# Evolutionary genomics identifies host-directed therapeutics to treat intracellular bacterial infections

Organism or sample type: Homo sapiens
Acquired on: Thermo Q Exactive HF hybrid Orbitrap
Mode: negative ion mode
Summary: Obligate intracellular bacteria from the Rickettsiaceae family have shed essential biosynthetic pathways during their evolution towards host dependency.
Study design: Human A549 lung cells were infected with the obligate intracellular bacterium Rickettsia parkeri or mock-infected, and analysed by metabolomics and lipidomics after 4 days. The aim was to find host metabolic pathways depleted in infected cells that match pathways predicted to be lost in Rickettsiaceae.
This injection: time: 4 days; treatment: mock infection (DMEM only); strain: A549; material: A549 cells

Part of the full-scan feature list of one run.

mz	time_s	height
915.7238	453	1.8e5
820.6458	453	9.1e5
729.5700	453	5.6e5
954.6874	453	5.3e5
715.5541	453	4.3e5
697.5429	453	2.4e5
892.7178	453	1.8e5
806.6102	453	7.1e5
1083.7649	453	5.2e5
896.6983	453	4.5e5
712.5576	453	2.9e5
786.4602	453	2.8e5
1220.8257	454	3.5e5
815.6623	454	3.2e5
885.7125	454	5.3e5
957.6918	454	4.8e5
892.6731	454	4.8e5
851.6391	454	4.2e5
814.6699	454	3.5e5
832.6220	454	2.5e5
971.7081	455	5.9e5
865.6581	455	2.9e5
647.5271	455	2.7e5
675.6672	455	2.3e5
812.3848	455	2.2e5
816.6620	455	2.0e5
691.6079	456	1.4e6
1181.7986	456	6.0e5
729.6379	456	6.0e5
661.5431	456	5.0e5
713.6046	456	3.6e5
1134.7842	456	3.3e5
958.6951	456	3.2e5
826.4003	456	2.1e5
776.4194	456	1.9e5
1084.7684	456	3.7e5
1048.7536	456	3.3e5
437.4367	456	2.7e5
751.5683	456	1.8e5
635.5938	456	1.8e5
804.5828	457	6.2e5
943.6818	457	3.9e5
687.5583	457	2.1e5
794.6091	457	1.9e5
945.6525	457	1.8e5
691.5544	457	1.4e6
728.6301	457	1.4e6
651.6059	457	1.3e6
637.5901	457	1.1e6
1180.7954	457	9.5e5
733.6120	457	7.3e5
644.5994	457	5.7e5
863.6475	457	4.4e5
657.5814	457	3.8e5
730.6402	457	3.3e5
1276.8134	457	3.1e5
665.5916	457	2.2e5
1262.7978	457	1.7e5
687.6061	457	1.0e6
688.5542	457	8.9e5
708.5470	457	8.2e5
928.6634	457	5.6e5
843.6605	457	5.2e5
681.5260	457	4.1e5
870.7054	457	3.5e5
301.7955	457	2.4e5
886.6923	458	1.8e6
682.5284	458	4.8e5
627.5601	458	4.5e5
634.5906	458	3.3e5
968.6972	458	1.8e5
665.5377	458	7.0e5
898.6993	458	6.4e5
942.6791	458	5.6e5
664.5897	458	3.4e5
911.6963	458	3.2e5
844.6922	458	2.9e5
559.3479	458	2.0e5
936.7079	459	2.1e5
648.5945	459	2.3e5
655.5094	459	1.9e5
684.5709	460	4.6e5
730.5788	460	4.5e5
896.6774	460	4.3e5
780.5654	460	2.9e5
984.7404	460	2.4e5
711.6329	460	2.0e5
711.5908	460	1.3e6
880.6819	460	8.3e5
724.6461	460	7.2e5
866.6655	460	6.8e5
910.6938	460	5.7e5
885.6796	460	3.6e5
734.5597	460	2.3e5
819.5909	460	2.1e5
508.3501	460	4.6e5
680.5536	460	2.5e5
668.5778	461	9.6e5
702.6085	461	3.2e5
792.5831	461	3.1e5
783.3690	461	2.4e5
671.5810	461	2.0e5
713.5717	461	2.0e5
920.5998	461	1.8e5
838.5958	461	8.9e5
716.6321	461	4.7e5
867.6696	461	4.2e5
675.6111	461	3.8e5
912.7098	461	3.3e5
841.5709	461	2.6e5
859.6591	462	9.9e5
812.6196	462	7.0e5
394.2631	462	5.0e5
983.7342	462	4.6e5
847.6989	462	3.4e5
824.5803	462	2.8e5
822.5958	462	2.6e5
864.6109	462	2.4e5
845.6103	462	2.4e5
692.6214	462	1.8e6
669.5806	462	1.2e6
678.6057	462	1.2e6
832.6490	462	5.7e5
938.6892	462	3.9e5
746.5949	462	2.7e5
796.5778	462	2.6e5
632.5985	462	2.4e5
862.6383	462	1.7e5
786.6019	463	3.3e5
1597.2988	463	2.1e5
836.6195	463	3.5e5
642.5613	463	1.9e5
842.6747	464	1.0e6
806.6083	464	8.8e5
882.7076	464	8.1e5
750.5876	464	6.6e5
967.7124	464	6.5e5
981.7280	464	5.2e5
796.6670	464	3.2e5
953.7019	464	2.4e5
792.4302	464	1.9e5
676.6137	464	1.9e5
888.7170	464	1.2e6
666.6054	464	5.9e5
652.5894	464	3.5e5
839.6755	464	2.2e5
1420.2086	464	1.8e5
720.6272	465	8.1e5
825.6817	465	3.5e5
1598.3034	465	2.5e5
1571.2843	465	2.1e5
674.6110	465	1.9e5
1011.7573	465	1.8e5
682.6005	465	1.7e6
876.6802	465	1.2e6
708.5450	465	1.2e6
1032.7572	465	5.7e5
1018.7435	465	2.8e5
660.5946	465	1.8e5
681.5251	466	5.2e5
957.7199	466	3.8e5
674.5443	466	2.8e5
837.6223	466	2.4e5
972.7352	466	2.1e5
731.5853	466	8.0e5
310.2025	466	3.6e5
759.6108	467	8.7e5
1009.7493	467	7.1e5
717.5689	467	6.6e5
718.6372	467	5.6e5
637.5426	467	3.9e5
706.6308	467	3.8e5
851.6660	467	3.1e5
874.6125	467	2.2e5
888.6707	467	1.3e6
942.6995	467	1.1e6
687.5585	467	8.0e5
877.6844	467	7.3e5
704.6207	467	6.4e5
673.5423	467	5.2e5
301.7867	467	4.4e5
734.6325	467	3.2e5
338.1975	467	2.7e5
244.0646	467	2.3e5
623.5267	467	2.0e5
677.5383	467	1.8e5
301.7895	468	6.1e5
748.6498	468	4.5e5
897.7196	468	2.1e5
577.4153	468	1.8e5
956.7151	468	1.1e6
730.4127	468	6.5e5
714.5703	468	3.2e5
718.5732	468	3.1e5
882.4620	468	2.2e5
1573.2951	468	1.9e5
877.7231	469	2.3e5
805.6255	469	2.2e5
711.6260	469	1.7e5
849.6654	469	8.4e5
